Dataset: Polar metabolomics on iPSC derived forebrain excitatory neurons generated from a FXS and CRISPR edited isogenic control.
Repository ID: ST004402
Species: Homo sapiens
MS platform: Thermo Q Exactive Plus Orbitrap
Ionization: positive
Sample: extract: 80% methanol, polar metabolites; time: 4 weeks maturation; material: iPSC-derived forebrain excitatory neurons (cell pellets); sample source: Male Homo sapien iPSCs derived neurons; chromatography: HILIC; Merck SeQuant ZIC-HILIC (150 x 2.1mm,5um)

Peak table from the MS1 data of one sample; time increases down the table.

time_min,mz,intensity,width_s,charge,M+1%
3.55,127.123,2.0e5,107,-,-
3.55,222.149,1.1e5,32,-,-
3.55,180.138,1.1e5,88,-,-
3.55,177.139,8.2e4,51,-,-
3.55,126.055,7.3e4,77,-,-
3.55,204.066,7.2e4,39,-,-
3.55,250.093,7.1e4,19,-,-
3.55,108.056,6.7e4,103,-,-
3.55,156.138,5.9e4,58,-,-
3.55,253.128,5.5e4,35,-,-
3.55,290.165,5.4e4,14,-,-
3.55,149.096,4.4e4,13,-,-
3.55,187.108,4.0e4,38,-,-
3.55,252.159,3.8e4,61,-,-
3.55,342.336,3.7e4,10,-,-
3.57,130.123,4.0e5,198,1,9
3.57,124.112,5.4e4,33,-,-
3.57,200.128,5.3e4,59,-,-
3.57,201.160,3.9e4,13,-,-
3.57,111.075,3.7e4,10,-,-
3.57,211.144,2.9e4,20,-,-
3.60,197.103,5.7e4,30,-,-
3.60,193.095,4.5e4,16,-,-
3.60,102.055,4.4e4,22,-,-
3.60,704.578,4.0e4,17,-,-
3.62,178.115,1.6e5,26,-,-
3.62,189.113,5.7e4,88,-,-
3.62,238.199,3.1e4,16,-,-
3.65,129.066,1.5e5,25,-,-
3.65,105.045,1.4e5,84,-,-
3.65,106.053,7.1e4,142,-,-
3.65,251.139,4.6e4,19,-,-
3.65,267.195,4.4e4,65,-,-
3.65,550.628,4.0e4,20,-,-
3.67,470.143,1.6e5,9,-,-
3.67,203.121,8.9e4,93,-,-
3.67,112.112,7.0e4,81,-,-
3.67,116.082,4.8e4,15,-,-
3.67,172.170,4.2e4,23,-,-
3.67,215.094,3.6e4,12,-,-
